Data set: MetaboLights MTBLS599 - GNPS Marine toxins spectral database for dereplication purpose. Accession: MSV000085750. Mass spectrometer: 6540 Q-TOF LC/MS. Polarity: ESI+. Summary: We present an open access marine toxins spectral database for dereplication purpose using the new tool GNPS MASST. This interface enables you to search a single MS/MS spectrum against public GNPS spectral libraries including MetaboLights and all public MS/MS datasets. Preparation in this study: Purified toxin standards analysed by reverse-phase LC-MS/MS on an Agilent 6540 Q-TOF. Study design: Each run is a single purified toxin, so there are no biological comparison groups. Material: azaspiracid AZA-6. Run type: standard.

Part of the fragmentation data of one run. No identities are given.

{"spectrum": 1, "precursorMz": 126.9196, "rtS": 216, "mz": [62.9286, 64.9267, 67.0538, 69.0691, 77.0383, 79.0538, 87.0436, 89.0593, 91.0529, 93.0696], "intensity": [100, 41, 13, 12, 25, 14, 12, 26, 16, 12]}

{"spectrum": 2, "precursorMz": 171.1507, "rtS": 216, "mz": [62.9285, 64.9268, 67.0538, 77.0382, 79.0533, 81.0687, 89.0588, 91.0540, 93.0691, 105.0682], "intensity": [100, 42, 22, 31, 17, 15, 19, 22, 14, 13]}

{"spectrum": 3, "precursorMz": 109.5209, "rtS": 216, "mz": [62.9285, 64.9268, 67.0542, 69.0693, 77.0382, 79.0537, 81.0694, 89.0590, 91.0536, 95.0847], "intensity": [100, 32, 14, 11, 26, 15, 14, 18, 14, 11]}

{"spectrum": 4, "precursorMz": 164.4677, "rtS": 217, "mz": [62.9287, 64.9267, 67.0536, 69.0697, 77.0384, 79.0538, 81.0691, 87.0431, 89.0594, 91.0536], "intensity": [100, 38, 17, 16, 29, 16, 13, 13, 27, 20]}

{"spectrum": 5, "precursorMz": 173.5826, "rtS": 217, "mz": [62.9285, 64.9266, 67.0543, 73.0283, 77.0382, 79.0535, 81.0690, 89.0593, 91.0537, 93.0691], "intensity": [100, 37, 22, 15, 35, 15, 16, 29, 28, 15]}

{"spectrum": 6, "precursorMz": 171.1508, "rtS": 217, "mz": [62.9286, 64.9265, 65.0379, 67.0542, 77.0383, 79.0540, 87.0435, 89.0593, 90.9759, 91.0540], "intensity": [100, 38, 13, 20, 31, 17, 16, 17, 12, 18]}

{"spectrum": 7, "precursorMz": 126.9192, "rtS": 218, "mz": [62.9286, 64.9270, 67.0536, 73.0280, 77.0385, 79.0536, 81.0693, 87.0440, 89.0593, 91.0538], "intensity": [100, 47, 23, 16, 28, 19, 17, 18, 33, 22]}

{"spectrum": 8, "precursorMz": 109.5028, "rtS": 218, "mz": [62.9284, 64.9267, 67.0538, 70.0648, 77.0382, 79.0540, 87.0428, 89.0590, 90.9761, 91.0538], "intensity": [100, 37, 16, 11, 30, 19, 17, 28, 11, 18]}

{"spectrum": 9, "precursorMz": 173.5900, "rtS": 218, "mz": [62.9314, 64.9298, 67.0568, 71.0517, 77.0417, 79.0574, 81.0724, 87.0468, 89.0632, 91.0576], "intensity": [100, 43, 21, 16, 33, 18, 16, 18, 27, 25]}

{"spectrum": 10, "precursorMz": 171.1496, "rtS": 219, "mz": [62.9286, 64.9268, 67.0536, 71.0488, 77.0379, 79.0538, 81.0697, 89.0595, 91.0538, 105.0684], "intensity": [100, 56, 21, 15, 28, 25, 14, 21, 20, 16]}

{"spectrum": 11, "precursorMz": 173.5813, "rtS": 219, "mz": [62.9284, 64.9267, 65.0380, 67.0536, 71.0478, 77.0383, 79.0537, 81.0688, 89.0593, 91.0532], "intensity": [100, 41, 14, 27, 13, 32, 21, 21, 34, 22]}

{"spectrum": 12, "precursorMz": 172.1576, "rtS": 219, "mz": [62.9287, 64.9264, 67.0541, 70.0646, 77.0386, 79.0539, 81.0693, 89.0593, 91.0541, 93.0691], "intensity": [100, 36, 21, 13, 27, 21, 19, 30, 21, 12]}
